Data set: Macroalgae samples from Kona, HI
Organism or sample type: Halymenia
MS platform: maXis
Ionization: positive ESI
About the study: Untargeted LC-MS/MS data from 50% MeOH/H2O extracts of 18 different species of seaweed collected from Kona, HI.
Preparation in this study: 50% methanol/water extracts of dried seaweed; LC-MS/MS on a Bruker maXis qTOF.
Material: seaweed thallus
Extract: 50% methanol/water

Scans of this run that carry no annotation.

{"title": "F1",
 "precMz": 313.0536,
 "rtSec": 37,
 "mz_array": [115.023, 133.034, 135.033, 151.000, 151.045, 152.997, 155.019, 157.034, 169.011, 171.009, 173.029, 175.045, 185.029, 187.045, 188.046, 189.044, 217.056, 221.005],
 "intensity_array": [16, 65, 10, 54, 25, 21, 40, 12, 29, 10, 33, 53, 9, 100, 13, 12, 13, 11]}

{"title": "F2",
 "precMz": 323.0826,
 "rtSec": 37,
 "mz_array": [115.024, 129.003, 133.035, 147.014, 151.045, 155.019, 157.034, 161.029, 162.031, 163.027, 173.029, 175.045, 179.039, 187.044, 188.047, 189.044, 217.056, 231.035],
 "intensity_array": [10, 14, 47, 12, 16, 40, 12, 100, 17, 14, 36, 41, 8, 38, 8, 8, 14, 24]}

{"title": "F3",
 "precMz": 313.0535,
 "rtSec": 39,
 "mz_array": [115.023, 131.018, 133.033, 151.001, 151.045, 152.996, 155.019, 160.044, 162.994, 169.011, 172.978, 173.029, 175.046, 187.045, 189.037, 190.988, 217.055, 218.984],
 "intensity_array": [21, 16, 38, 49, 28, 16, 37, 19, 17, 27, 17, 38, 69, 100, 22, 23, 16, 19]}

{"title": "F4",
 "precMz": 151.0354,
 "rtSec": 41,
 "mz_array": [82.015, 83.017, 86.993, 87.995, 88.991, 96.988, 100.024, 101.025, 105.003, 106.004, 107.002, 110.008, 111.009, 118.035, 123.014, 128.019, 129.020, 146.030],
 "intensity_array": [26, 6, 100, 18, 10, 13, 38, 9, 79, 15, 7, 55, 7, 15, 19, 83, 11, 22]}

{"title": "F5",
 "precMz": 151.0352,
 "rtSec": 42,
 "mz_array": [82.014, 86.993, 87.994, 88.991, 96.988, 100.025, 101.026, 105.003, 106.004, 107.001, 110.009, 118.036, 123.014, 128.019, 129.023, 130.017, 146.031, 147.033],
 "intensity_array": [29, 100, 16, 15, 14, 33, 6, 98, 17, 11, 62, 15, 33, 75, 16, 10, 17, 9]}

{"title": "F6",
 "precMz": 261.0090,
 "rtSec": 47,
 "mz_array": [86.994, 99.029, 101.008, 105.003, 117.040, 119.018, 125.008, 127.024, 135.050, 137.025, 143.019, 145.034, 147.014, 153.003, 161.029, 163.045, 171.013, 189.024],
 "intensity_array": [28, 33, 24, 26, 67, 35, 31, 74, 46, 24, 44, 100, 25, 19, 43, 57, 47, 57]}

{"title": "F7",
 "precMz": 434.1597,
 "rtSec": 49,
 "mz_array": [126.025, 127.033, 128.035, 141.052, 169.050, 171.022, 184.090, 185.098, 186.105, 187.060, 187.105, 188.101, 230.095, 246.097, 272.144, 313.085, 390.170, 391.172],
 "intensity_array": [7, 53, 4, 5, 31, 3, 7, 100, 85, 9, 11, 3, 13, 7, 3, 3, 28, 7]}

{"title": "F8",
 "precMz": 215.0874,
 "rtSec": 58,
 "mz_array": [98.045, 99.047, 114.040, 115.041, 116.038, 132.051, 133.052, 134.048, 142.035, 147.038, 150.061, 151.062, 152.058, 160.045, 161.046, 165.048, 178.056, 186.062],
 "intensity_array": [34, 5, 78, 11, 7, 100, 12, 12, 24, 12, 72, 10, 11, 40, 4, 6, 9, 6]}

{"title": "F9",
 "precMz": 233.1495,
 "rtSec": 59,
 "mz_array": [84.960, 86.097, 102.970, 114.040, 131.019, 132.050, 133.033, 150.062, 151.043, 151.062, 152.057, 158.012, 161.031, 176.023, 186.059, 187.011, 194.033, 204.074],
 "intensity_array": [100, 26, 9, 12, 8, 19, 9, 22, 5, 5, 8, 16, 7, 26, 6, 6, 10, 5]}

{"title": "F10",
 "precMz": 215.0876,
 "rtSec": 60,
 "mz_array": [98.045, 99.046, 114.040, 115.041, 116.039, 129.027, 132.051, 133.052, 134.048, 142.035, 147.037, 150.061, 151.062, 152.060, 160.045, 161.047, 165.048, 178.056],
 "intensity_array": [32, 5, 64, 7, 7, 6, 100, 12, 13, 21, 9, 74, 6, 8, 39, 5, 6, 12]}

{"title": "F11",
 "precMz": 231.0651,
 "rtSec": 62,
 "mz_array": [84.960, 102.970, 120.981, 127.032, 130.016, 132.050, 133.034, 134.046, 142.085, 150.060, 158.013, 160.044, 176.023, 177.035, 194.032, 229.157],
 "intensity_array": [100, 9, 6, 3, 3, 9, 4, 4, 8, 10, 36, 9, 21, 3, 9, 3]}

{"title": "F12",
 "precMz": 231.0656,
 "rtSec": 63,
 "mz_array": [84.960, 86.097, 102.970, 114.040, 132.052, 133.034, 142.085, 143.028, 150.061, 152.058, 158.012, 176.023, 177.034, 194.032, 195.049, 229.154],
 "intensity_array": [100, 9, 11, 5, 5, 4, 5, 3, 9, 3, 38, 31, 5, 6, 4, 5]}

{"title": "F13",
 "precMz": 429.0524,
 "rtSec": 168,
 "mz_array": [84.045, 86.097, 127.032, 173.091, 184.078, 184.944, 185.091, 186.080, 186.103, 199.106, 230.091, 231.089, 244.107, 245.112, 246.114, 429.050],
 "intensity_array": [7, 5, 6, 5, 6, 32, 16, 5, 15, 5, 9, 4, 6, 100, 13, 9]}

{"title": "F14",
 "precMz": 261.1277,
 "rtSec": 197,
 "mz_array": [81.071, 120.081, 124.075, 127.034, 129.103, 130.074, 136.076, 145.064, 155.081, 159.094, 170.067, 175.120, 176.115, 187.087, 261.130],
 "intensity_array": [5, 11, 11, 12, 6, 5, 5, 7, 5, 8, 5, 4, 4, 12, 100]}

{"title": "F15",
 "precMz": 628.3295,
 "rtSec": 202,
 "mz_array": [127.032, 185.096, 186.106, 217.082, 230.094, 296.125, 314.139, 322.122, 343.162, 419.177, 523.209, 525.224, 531.277, 582.282, 584.301, 585.301, 586.313, 628.329],
 "intensity_array": [13, 39, 16, 16, 14, 15, 10, 10, 9, 45, 15, 11, 13, 20, 28, 20, 50, 100]}

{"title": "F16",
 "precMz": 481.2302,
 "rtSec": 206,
 "mz_array": [104.107, 120.080, 121.084, 127.033, 128.069, 136.076, 151.076, 184.073, 185.097, 186.107, 187.108, 217.081, 219.149, 220.153, 230.095, 235.092, 247.144, 377.117],
 "intensity_array": [4, 100, 10, 10, 4, 7, 4, 5, 11, 7, 5, 18, 35, 12, 4, 8, 11, 5]}

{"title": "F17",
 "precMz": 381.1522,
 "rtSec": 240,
 "mz_array": [107.049, 117.070, 121.067, 127.032, 129.104, 131.084, 133.063, 143.082, 147.079, 149.054, 159.079, 161.096, 165.091, 184.074, 185.098, 194.080, 379.138, 381.153],
 "intensity_array": [8, 5, 9, 8, 6, 6, 6, 4, 4, 4, 5, 4, 4, 7, 10, 4, 5, 100]}

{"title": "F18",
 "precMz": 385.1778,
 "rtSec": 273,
 "mz_array": [91.055, 105.070, 117.070, 119.086, 121.064, 129.070, 131.085, 133.065, 143.085, 145.064, 145.101, 157.102, 161.096, 181.102, 183.117, 185.096, 203.106, 303.119],
 "intensity_array": [55, 60, 75, 57, 57, 84, 100, 55, 69, 52, 85, 55, 55, 48, 61, 84, 52, 56]}

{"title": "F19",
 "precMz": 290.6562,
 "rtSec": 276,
 "mz_array": [79.055, 91.054, 93.070, 95.050, 105.070, 107.049, 121.064, 126.024, 127.032, 128.035, 129.027, 129.070, 143.028, 151.112, 185.098, 186.106, 187.107, 230.094],
 "intensity_array": [5, 5, 4, 4, 4, 5, 4, 12, 100, 6, 7, 5, 5, 19, 27, 48, 4, 10]}

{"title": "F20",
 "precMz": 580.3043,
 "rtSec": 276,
 "mz_array": [126.024, 127.032, 184.073, 185.098, 186.104, 187.105, 475.226, 534.299, 536.315, 537.318, 538.319],
 "intensity_array": [4, 30, 6, 100, 45, 8, 3, 7, 78, 28, 9]}

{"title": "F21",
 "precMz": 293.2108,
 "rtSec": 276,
 "mz_array": [79.055, 91.054, 93.070, 117.070, 121.065, 126.024, 127.032, 128.035, 129.028, 151.111, 152.115, 155.085, 170.077, 171.023, 185.099, 186.106, 188.103, 230.095],
 "intensity_array": [5, 4, 4, 5, 5, 8, 100, 11, 6, 14, 5, 4, 6, 5, 14, 33, 6, 10]}

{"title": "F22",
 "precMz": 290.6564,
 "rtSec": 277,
 "mz_array": [91.054, 93.070, 100.021, 126.024, 127.032, 128.033, 129.071, 133.064, 151.111, 171.021, 185.098, 186.105, 187.108, 230.095],
 "intensity_array": [4, 3, 5, 14, 100, 5, 4, 3, 17, 3, 26, 40, 8, 8]}

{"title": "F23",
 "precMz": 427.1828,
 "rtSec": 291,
 "mz_array": [127.031, 129.069, 165.051, 207.063, 233.115, 235.131, 249.147, 303.122, 371.181, 373.198, 374.201, 389.195, 390.195, 391.209, 392.214, 393.212, 425.171, 427.184],
 "intensity_array": [6, 5, 5, 5, 9, 10, 7, 10, 8, 30, 6, 41, 11, 100, 19, 6, 8, 15]}

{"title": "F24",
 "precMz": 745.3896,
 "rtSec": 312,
 "mz_array": [355.188, 373.199, 374.202, 375.214, 391.209, 392.213, 393.224, 395.181, 396.184, 397.195],
 "intensity_array": [3, 11, 6, 9, 11, 5, 4, 100, 21, 10]}

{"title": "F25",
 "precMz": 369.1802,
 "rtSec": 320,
 "mz_array": [91.054, 93.072, 105.070, 117.070, 119.086, 121.065, 129.069, 131.086, 141.069, 143.085, 145.101, 151.075, 155.085, 169.101, 181.102, 183.118, 202.096, 353.171],
 "intensity_array": [79, 56, 53, 69, 58, 61, 81, 90, 62, 100, 86, 60, 56, 88, 62, 71, 76, 94]}

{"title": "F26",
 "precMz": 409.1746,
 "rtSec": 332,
 "mz_array": [109.066, 169.102, 191.069, 243.099, 261.111, 337.177, 353.172, 355.186, 356.191, 357.202, 371.186, 372.185, 373.199, 374.202, 375.213, 407.160, 407.236, 409.173],
 "intensity_array": [5, 3, 13, 7, 14, 4, 3, 52, 7, 4, 16, 4, 100, 29, 6, 7, 9, 15]}

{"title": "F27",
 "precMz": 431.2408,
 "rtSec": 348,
 "mz_array": [119.085, 156.038, 169.046, 183.062, 184.071, 197.077, 201.050, 223.092, 265.104, 266.111, 267.114, 373.201, 395.185, 397.194, 431.240],
 "intensity_array": [4, 11, 6, 3, 6, 5, 4, 6, 33, 15, 2, 3, 9, 3, 100]}

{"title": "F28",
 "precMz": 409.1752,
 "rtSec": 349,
 "mz_array": [133.065, 165.051, 179.073, 217.120, 230.125, 231.134, 355.189, 373.198, 374.200, 375.212, 407.242, 409.175],
 "intensity_array": [3, 14, 3, 13, 3, 19, 16, 100, 18, 10, 5, 26]}

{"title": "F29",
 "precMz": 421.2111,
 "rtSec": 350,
 "mz_array": [91.056, 137.058, 204.111, 205.115, 299.159, 300.164, 301.173, 367.223, 385.235, 386.240, 387.249, 405.261, 419.229, 419.280, 421.214],
 "intensity_array": [5, 5, 42, 9, 17, 10, 5, 5, 100, 13, 11, 4, 9, 10, 19]}

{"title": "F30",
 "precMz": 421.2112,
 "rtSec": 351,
 "mz_array": [204.113, 299.162, 300.164, 367.221, 383.223, 385.235, 386.237, 387.247, 418.375, 419.242, 421.212],
 "intensity_array": [44, 20, 5, 10, 7, 100, 26, 11, 5, 9, 8]}

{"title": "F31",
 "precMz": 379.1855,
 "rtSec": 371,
 "mz_array": [165.135, 171.062, 181.122, 195.137, 210.122, 213.050, 233.188, 279.195, 309.207, 363.251, 377.210, 379.186],
 "intensity_array": [39, 65, 89, 71, 69, 68, 55, 64, 52, 88, 67, 100]}

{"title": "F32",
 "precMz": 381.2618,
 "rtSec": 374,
 "mz_array": [95.085, 135.079, 169.103, 171.065, 173.078, 181.124, 210.126, 213.049, 363.250, 379.245, 381.262],
 "intensity_array": [7, 7, 5, 14, 8, 8, 9, 12, 9, 6, 100]}

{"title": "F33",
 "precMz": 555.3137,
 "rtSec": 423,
 "mz_array": [90.977, 317.211, 371.249, 421.303, 553.302, 555.314],
 "intensity_array": [5, 8, 5, 5, 9, 100]}

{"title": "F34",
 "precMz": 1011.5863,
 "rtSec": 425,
 "mz_array": [184.072, 313.278, 343.226, 368.227, 659.361, 828.454, 1009.580, 1011.587],
 "intensity_array": [2, 2, 2, 2, 3, 2, 6, 100]}

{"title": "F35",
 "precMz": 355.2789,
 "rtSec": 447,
 "mz_array": [95.019, 101.044, 119.053, 355.283],
 "intensity_array": [5, 14, 12, 100]}

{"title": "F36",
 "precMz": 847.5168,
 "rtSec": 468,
 "mz_array": [184.072, 185.077, 301.088, 329.123, 343.226, 373.202, 374.195, 497.310, 498.310, 638.393, 665.391, 666.401, 845.502, 847.518],
 "intensity_array": [6, 1, 2, 2, 1, 3, 2, 10, 2, 1, 2, 5, 15, 100]}

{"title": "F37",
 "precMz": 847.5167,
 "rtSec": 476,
 "mz_array": [184.072, 313.272, 373.196, 375.214, 497.311, 498.312, 666.389, 845.483, 847.517],
 "intensity_array": [11, 4, 5, 2, 10, 3, 3, 4, 100]}

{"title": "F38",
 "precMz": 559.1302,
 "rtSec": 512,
 "mz_array": [128.952, 184.889, 223.063, 225.060, 287.006, 299.060, 357.067, 373.102, 559.130],
 "intensity_array": [2, 3, 2, 3, 2, 2, 4, 2, 100]}

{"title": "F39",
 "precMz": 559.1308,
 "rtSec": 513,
 "mz_array": [184.892, 357.070, 377.204, 559.131],
 "intensity_array": [5, 3, 7, 100]}

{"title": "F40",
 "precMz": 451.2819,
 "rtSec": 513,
 "mz_array": [184.891, 343.224, 344.225, 361.231, 449.272, 451.281],
 "intensity_array": [3, 40, 9, 3, 2, 100]}

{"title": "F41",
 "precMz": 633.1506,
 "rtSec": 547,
 "mz_array": [184.890, 226.043, 284.813, 355.072, 356.082, 357.063, 631.364, 631.469, 633.150],
 "intensity_array": [3, 1, 1, 1, 1, 3, 1, 1, 100]}

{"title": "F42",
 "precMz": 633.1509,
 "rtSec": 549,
 "mz_array": [184.890, 633.151],
 "intensity_array": [4, 100]}

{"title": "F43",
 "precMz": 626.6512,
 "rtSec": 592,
 "mz_array": [184.887, 190.903, 311.294, 382.332, 541.008, 559.017, 623.031, 624.035, 625.033],
 "intensity_array": [8, 46, 10, 5, 15, 9, 100, 99, 11]}

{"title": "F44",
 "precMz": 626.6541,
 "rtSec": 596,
 "mz_array": [184.887, 190.901, 208.911, 284.812, 288.995, 311.292, 477.997, 478.993, 541.008, 542.009, 622.031, 623.033, 624.033, 625.042],
 "intensity_array": [7, 31, 5, 6, 6, 12, 7, 11, 12, 12, 7, 100, 80, 7]}

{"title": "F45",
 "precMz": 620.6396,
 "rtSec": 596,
 "mz_array": [284.815, 289.946, 331.953, 333.948, 351.961, 353.957, 373.965, 393.972, 413.977, 415.973, 455.987, 457.982, 475.996, 477.988, 540.006, 541.010, 558.018, 559.019],
 "intensity_array": [4, 5, 12, 5, 8, 5, 6, 21, 12, 15, 23, 5, 22, 48, 100, 13, 36, 4]}

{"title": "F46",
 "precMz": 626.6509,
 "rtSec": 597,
 "mz_array": [190.901, 288.996, 347.098, 476.995, 478.991, 541.013, 542.024, 559.016, 623.032, 624.035, 625.028],
 "intensity_array": [45, 6, 5, 7, 6, 14, 6, 12, 100, 73, 6]}

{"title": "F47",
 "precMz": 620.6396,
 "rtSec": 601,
 "mz_array": [269.939, 284.814, 287.947, 289.943, 291.938, 331.955, 351.961, 353.954, 393.972, 413.978, 415.970, 455.987, 457.986, 475.995, 477.990, 540.006, 541.010, 558.017],
 "intensity_array": [4, 5, 5, 5, 4, 11, 6, 4, 21, 11, 13, 18, 6, 20, 35, 100, 11, 33]}

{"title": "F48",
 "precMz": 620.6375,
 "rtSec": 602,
 "mz_array": [284.815, 287.948, 289.942, 311.947, 329.958, 331.956, 351.959, 353.958, 393.971, 413.976, 415.972, 455.985, 457.982, 475.992, 477.989, 540.006, 541.006, 558.017],
 "intensity_array": [6, 5, 7, 6, 5, 11, 9, 5, 24, 12, 14, 21, 5, 23, 35, 100, 13, 32]}

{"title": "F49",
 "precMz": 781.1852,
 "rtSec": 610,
 "mz_array": [190.901, 206.896, 216.922, 282.824, 284.815, 342.771, 355.066, 356.069, 357.068, 359.029, 400.727, 446.982, 781.187],
 "intensity_array": [1, 1, 1, 2, 4, 4, 3, 3, 1, 2, 3, 1, 100]}

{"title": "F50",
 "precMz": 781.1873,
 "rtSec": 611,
 "mz_array": [107.967, 138.909, 184.889, 190.906, 284.815, 299.055, 301.063, 340.784, 342.770, 356.069, 357.063, 373.096, 740.689, 781.188],
 "intensity_array": [2, 1, 2, 2, 4, 2, 2, 2, 4, 2, 2, 1, 2, 100]}

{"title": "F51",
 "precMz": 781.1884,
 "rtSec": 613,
 "mz_array": [107.965, 158.965, 190.903, 216.918, 282.821, 284.814, 285.011, 342.773, 361.027, 373.099, 781.187],
 "intensity_array": [2, 1, 2, 2, 2, 5, 2, 4, 2, 2, 100]}

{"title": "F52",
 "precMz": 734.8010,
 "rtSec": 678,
 "mz_array": [90.976, 158.965, 226.952, 227.955, 362.926],
 "intensity_array": [7, 28, 100, 5, 12]}

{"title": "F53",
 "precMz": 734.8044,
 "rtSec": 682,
 "mz_array": [90.977, 158.964, 226.951, 227.955, 362.928, 430.909],
 "intensity_array": [8, 30, 100, 5, 12, 4]}

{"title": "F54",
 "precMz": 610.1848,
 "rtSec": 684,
 "mz_array": [132.985, 135.004, 147.067, 149.043, 158.964, 167.055, 200.951, 221.085, 226.952, 239.097, 266.997, 281.051, 285.009, 299.059, 355.069, 356.071, 357.067, 418.996],
 "intensity_array": [10, 9, 9, 14, 15, 9, 100, 12, 9, 25, 15, 12, 21, 25, 49, 28, 11, 12]}

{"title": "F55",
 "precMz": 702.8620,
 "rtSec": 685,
 "mz_array": [90.977, 158.963, 200.951, 226.951, 227.955, 294.940, 362.926, 430.911],
 "intensity_array": [8, 31, 3, 100, 3, 5, 11, 5]}

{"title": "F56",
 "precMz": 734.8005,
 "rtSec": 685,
 "mz_array": [90.977, 158.964, 226.951, 294.937, 362.926, 430.912, 691.508],
 "intensity_array": [8, 34, 100, 6, 12, 3, 4]}

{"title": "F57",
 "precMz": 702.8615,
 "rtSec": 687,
 "mz_array": [90.976, 158.964, 226.951, 227.955, 294.940, 362.927, 430.918],
 "intensity_array": [9, 27, 100, 3, 3, 14, 4]}

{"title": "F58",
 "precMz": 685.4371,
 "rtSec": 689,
 "mz_array": [158.965, 175.033, 216.923, 218.920, 226.951, 685.436],
 "intensity_array": [2, 1, 1, 1, 3, 100]}

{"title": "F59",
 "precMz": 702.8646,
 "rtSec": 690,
 "mz_array": [90.977, 158.965, 200.951, 226.951, 227.954, 294.939, 362.927, 430.912],
 "intensity_array": [7, 26, 3, 100, 3, 6, 15, 6]}

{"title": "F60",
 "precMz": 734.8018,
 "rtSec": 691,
 "mz_array": [90.977, 158.963, 226.951, 227.955, 294.938, 362.928, 430.914, 691.507],
 "intensity_array": [12, 27, 100, 4, 4, 14, 4, 4]}
